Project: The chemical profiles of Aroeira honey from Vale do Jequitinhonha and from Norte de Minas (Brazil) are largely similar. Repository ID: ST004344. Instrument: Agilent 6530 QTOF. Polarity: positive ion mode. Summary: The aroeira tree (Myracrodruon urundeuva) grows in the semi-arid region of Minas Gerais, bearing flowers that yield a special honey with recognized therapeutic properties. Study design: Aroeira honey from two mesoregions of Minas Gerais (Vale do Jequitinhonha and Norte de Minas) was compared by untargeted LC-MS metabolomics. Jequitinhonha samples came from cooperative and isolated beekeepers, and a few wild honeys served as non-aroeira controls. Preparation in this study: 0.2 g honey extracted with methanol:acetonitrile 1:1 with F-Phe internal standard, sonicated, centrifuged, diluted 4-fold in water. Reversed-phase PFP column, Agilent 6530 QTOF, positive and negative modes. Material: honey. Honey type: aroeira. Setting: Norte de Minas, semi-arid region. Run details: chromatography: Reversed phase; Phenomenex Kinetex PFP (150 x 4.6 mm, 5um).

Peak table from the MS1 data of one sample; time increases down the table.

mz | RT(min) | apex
946.274 | 2.66 | 2.4e3
1019.815 | 2.66 | 2.2e3
423.082 | 2.66 | 1.9e3
1271.895 | 2.66 | 1.7e3
498.067 | 2.66 | 1.6e3
577.105 | 2.66 | 1.2e3
101.024 | 2.66 | 1.2e3
678.213 | 2.66 | 1.2e3
414.147 | 2.67 | 4.1e3
290.124 | 2.67 | 3.4e3
361.080 | 2.67 | 3.0e3
439.057 | 2.67 | 2.7e3
345.102 | 2.67 | 2.6e3
124.039 | 2.67 | 2.4e3
499.161 | 2.67 | 2.4e3
694.192 | 2.67 | 2.2e3
259.098 | 2.67 | 2.0e3
558.090 | 2.67 | 1.4e3
264.577 | 2.67 | 1.4e3
549.092 | 2.67 | 1.3e3
351.124 | 2.67 | 1.3e3
472.199 | 2.68 | 4.0e3
288.142 | 2.68 | 4.0e3
305.134 | 2.68 | 3.8e3
356.147 | 2.68 | 3.6e3
428.119 | 2.68 | 3.0e3
558.238 | 2.68 | 2.6e3
404.156 | 2.68 | 2.5e3
245.052 | 2.68 | 2.4e3
442.105 | 2.68 | 1.9e3
560.207 | 2.68 | 1.9e3
344.086 | 2.68 | 1.9e3
721.149 | 2.68 | 1.8e3
276.144 | 2.68 | 1.5e3
124.075 | 2.68 | 1.5e3
449.179 | 2.68 | 1.5e3
757.126 | 2.68 | 1.4e3
533.152 | 2.69 | 5.2e3
450.159 | 2.69 | 5.1e3
434.119 | 2.69 | 4.3e3
398.156 | 2.69 | 4.3e3
432.151 | 2.69 | 3.7e3
376.161 | 2.69 | 3.2e3
344.136 | 2.69 | 3.2e3
142.086 | 2.69 | 3.2e3
200.128 | 2.69 | 3.1e3
187.072 | 2.69 | 2.9e3
287.124 | 2.69 | 2.9e3
306.154 | 2.69 | 2.7e3
112.991 | 2.69 | 2.7e3
348.165 | 2.69 | 2.7e3
451.149 | 2.69 | 2.6e3
198.112 | 2.69 | 2.6e3
420.157 | 2.69 | 2.3e3
170.082 | 2.69 | 2.1e3
358.149 | 2.69 | 1.9e3
531.160 | 2.69 | 1.8e3
370.160 | 2.69 | 1.8e3
137.059 | 2.69 | 1.7e3
364.160 | 2.69 | 1.7e3
257.055 | 2.69 | 1.7e3
307.061 | 2.69 | 1.6e3
264.145 | 2.69 | 1.6e3
343.147 | 2.69 | 1.6e3
179.071 | 2.69 | 1.6e3
532.210 | 2.69 | 1.5e3
268.084 | 2.69 | 1.5e3
444.629 | 2.69 | 1.5e3
469.067 | 2.69 | 1.5e3
374.149 | 2.69 | 1.5e3
741.158 | 2.69 | 1.4e3
445.123 | 2.69 | 1.4e3
174.044 | 2.69 | 1.3e3
649.132 | 2.69 | 1.2e3
119.050 | 2.69 | 1.2e3
397.043 | 2.70 | 5.0e3
434.165 | 2.70 | 4.8e3
392.191 | 2.70 | 3.9e3
264.076 | 2.70 | 3.5e3
630.225 | 2.70 | 2.8e3
394.170 | 2.70 | 2.8e3
318.154 | 2.70 | 2.7e3
286.130 | 2.70 | 2.7e3
340.104 | 2.70 | 2.7e3
515.146 | 2.70 | 2.4e3
273.075 | 2.70 | 2.3e3
200.092 | 2.70 | 2.3e3
274.129 | 2.70 | 2.1e3
355.109 | 2.70 | 1.8e3
246.134 | 2.70 | 1.8e3
152.071 | 2.70 | 1.7e3
390.141 | 2.70 | 1.6e3
632.240 | 2.70 | 1.5e3
270.132 | 2.70 | 1.5e3
424.182 | 2.70 | 1.4e3
250.075 | 2.70 | 1.4e3
141.057 | 2.70 | 1.4e3
255.097 | 2.70 | 1.3e3
510.216 | 2.70 | 1.2e3
369.103 | 2.71 | 5.3e3
